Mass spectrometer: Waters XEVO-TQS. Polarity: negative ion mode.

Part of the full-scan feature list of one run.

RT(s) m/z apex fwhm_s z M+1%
102 227.751 5.4e6 24 - -
102 227.623 4.8e6 27 - -
102 228.199 4.7e6 29 - -
102 227.495 3.8e6 18 - -
102 147.898 2.9e6 12 - -
102 228.327 2.5e6 37 - -
102 147.962 2.2e6 24 - -
102 310.992 2.2e6 33 - -
102 339.293 2.0e6 14 - -
102 148.154 2.0e6 14 - -
102 148.282 1.8e6 14 - -
102 228.391 1.8e6 27 - -
102 148.218 1.7e6 20 - -
102 147.578 1.7e6 39 - -
102 229.992 1.6e6 29 - -
102 229.160 1.6e6 14 - -
102 255.349 1.3e6 20 - -
102 230.120 1.3e6 27 - -
102 230.248 1.2e6 24 - -
102 229.672 1.1e6 24 - -
102 228.775 1.0e6 20 - -
102 190.931 8.0e5 10 - -
104 227.879 5.0e6 20 - -
104 228.007 4.9e6 24 - -
104 227.815 4.6e6 27 - -
104 227.559 3.6e6 33 - -
104 227.687 3.4e6 24 - -
104 147.642 2.1e6 8 - -
104 148.090 1.9e6 16 - -
104 229.032 1.5e6 43 - -
104 229.800 1.4e6 29 - -
104 229.608 1.2e6 31 - -
104 229.096 7.6e5 24 - -
106 147.706 3.0e6 10 - -
106 147.770 2.4e6 10 - -
106 190.867 1.7e6 14 - -
106 339.165 1.3e6 59 - -
106 255.157 1.1e6 12 - -
106 173.065 1.0e6 12 - -
108 228.135 4.6e6 24 - -
108 148.026 1.5e6 43 - -
108 229.864 6.8e5 12 - -
110 227.431 2.3e6 10 - -
112 311.248 2.1e6 10 - -
112 324.951 2.1e6 57 - -
112 339.229 1.2e6 49 - -
112 96.858 8.3e5 39 - -
114 283.075 2.1e6 18 - -
114 97.050 1.4e6 18 - -
114 190.995 9.0e5 29 - -
116 207.196 1.9e6 18 - -
116 60.674 9.7e5 37 - -
116 168.454 7.7e5 16 - -
118 206.940 2.3e6 14 - -
118 206.876 1.5e6 22 - -
118 283.395 8.9e5 10 - -
120 207.068 2.7e6 10 - -
120 207.004 1.7e6 12 - -
120 206.748 1.7e6 27 - -
120 60.738 1.6e6 43 - -
120 206.812 1.5e6 18 - -
120 206.684 1.5e6 24 - -
120 206.619 1.5e6 14 - -
120 207.324 1.3e6 24 - -
120 61.186 1.2e6 35 - -
120 282.947 1.2e6 12 - -
120 206.491 1.1e6 14 - -
122 61.058 2.6e6 10 - -
122 207.132 2.2e6 14 - -
124 147.322 2.6e6 20 - -
124 325.335 2.1e6 31 - -
124 168.582 1.9e6 22 - -
124 135.923 1.5e6 8 - -
124 233.258 8.1e5 22 - -
126 60.994 2.7e6 22 - -
126 339.101 1.4e6 51 - -
126 136.115 1.3e6 47 - -
126 134.898 9.9e5 12 - -
126 207.260 9.2e5 14 - -
126 163.075 7.5e5 16 - -
126 595.327 7.5e5 20 - -
128 311.120 2.1e6 20 - -
128 134.770 1.5e6 12 - -
128 311.440 1.5e6 20 - -
131 338.973 1.9e6 10 - -
131 169.351 1.1e6 35 - -
131 146.361 1.0e6 18 - -
131 147.834 9.1e5 14 - -
133 169.030 2.4e6 18 - -
133 172.873 1.2e6 18 - -
133 132.849 1.0e6 22 - -
133 227.431 8.6e5 18 - -
133 255.221 8.3e5 16 - -
133 135.026 7.3e5 20 - -
135 168.518 1.8e6 14 - -
135 296.970 1.7e6 18 - -
135 169.287 1.3e6 47 - -
135 324.695 1.2e6 49 - -
135 310.672 1.1e6 37 - -
135 61.251 8.7e5 16 - -
137 168.454 1.7e6 16 - -
137 60.610 1.6e6 33 - -
137 339.421 1.5e6 29 - -
137 296.777 1.2e6 22 - -
137 132.593 1.1e6 16 - -
137 148.282 9.9e5 14 - -
137 228.583 6.5e5 12 - -
139 134.706 1.9e6 31 - -
139 134.514 1.2e6 33 - -
139 311.504 1.0e6 20 - -
139 172.809 1.0e6 22 - -
139 233.194 1.0e6 20 - -
139 132.657 8.8e5 20 - -
141 514.339 7.6e6 14 - -
141 514.211 6.0e6 12 - -
141 514.275 5.9e6 10 - -
141 514.019 5.5e6 8 - -
141 514.723 2.9e6 12 - -
141 514.915 2.4e6 16 - -
141 515.043 1.6e6 31 - -
141 212.831 1.6e6 29 - -
143 296.906 1.1e6 53 - -
143 224.933 6.2e5 14 - -
145 325.015 2.0e6 20 - -
145 95.321 7.3e5 14 - -
147 94.617 2.0e6 18 - -
147 136.179 1.3e6 20 - -
147 338.909 1.1e6 31 - -
147 227.046 8.5e5 18 - -
147 283.459 6.4e5 14 - -
149 60.866 1.5e6 33 - -
149 136.051 1.1e6 31 - -
149 219.170 1.0e6 20 - -
149 173.001 8.2e5 16 - -
149 132.721 7.9e5 12 - -
151 212.767 1.7e6 18 - -
151 172.745 1.2e6 43 - -
151 338.845 9.3e5 14 - -
151 60.546 6.7e5 24 - -
153 147.258 3.9e6 12 - -
153 94.553 1.9e6 55 - -
153 233.386 8.1e5 18 - -
153 228.967 7.0e5 37 - -
155 339.101 1.5e6 24 - -
155 94.425 1.0e6 33 - -
155 135.090 8.4e5 12 - -
157 61.186 1.3e6 69 - -
157 133.041 1.1e6 24 - -
157 126.957 7.5e5 16 - -
159 94.937 2.2e6 31 - -
159 218.978 1.2e6 18 - -
159 172.680 8.2e5 24 - -
161 297.162 1.1e6 27 - -
161 135.795 9.3e5 12 - -
161 127.021 8.5e5 16 - -
163 95.065 2.6e6 35 - -
163 168.454 1.6e6 12 - -
165 310.928 1.9e6 53 - -
167 60.802 1.7e6 118 - -
167 213.215 1.7e6 14 - -
169 94.681 2.9e6 18 - -
169 311.376 1.7e6 18 - -
169 296.970 1.5e6 45 - -
169 283.395 1.2e6 37 - -
169 297.034 1.1e6 27 - -
169 283.459 8.8e5 16 - -
169 226.726 7.5e5 22 - -
169 215.584 7.3e5 22 - -
171 219.298 2.4e6 14 - -
171 324.759 1.8e6 41 - -
171 212.831 8.7e5 16 - -
175 297.290 1.1e6 29 - -
175 163.011 7.6e5 20 - -
177 94.873 2.8e6 10 - -
177 172.937 1.0e6 10 - -
177 95.321 9.0e5 22 - -
177 147.962 7.9e5 18 - -
179 95.257 1.6e6 16 - -
179 148.090 9.6e5 16 - -
181 218.914 1.6e6 43 - -
181 135.539 1.3e6 39 - -
181 226.598 1.1e6 27 - -
181 283.331 7.6e5 18 - -
181 148.218 6.9e5 18 - -
186 325.143 2.5e6 12 - -
186 60.674 1.7e6 33 - -
186 126.829 1.1e6 16 - -
186 136.179 9.8e5 31 - -
188 96.858 1.2e6 20 - -
188 311.504 1.1e6 31 - -
190 339.165 1.5e6 35 - -
190 60.610 1.3e6 41 - -
190 190.995 1.2e6 14 - -
190 164.740 1.2e6 18 - -
190 339.357 1.2e6 14 - -
190 296.713 8.7e5 16 - -
192 94.489 1.3e6 73 - -
192 282.947 1.1e6 14 - -
192 338.909 9.4e5 12 - -
192 339.037 7.2e5 14 - -
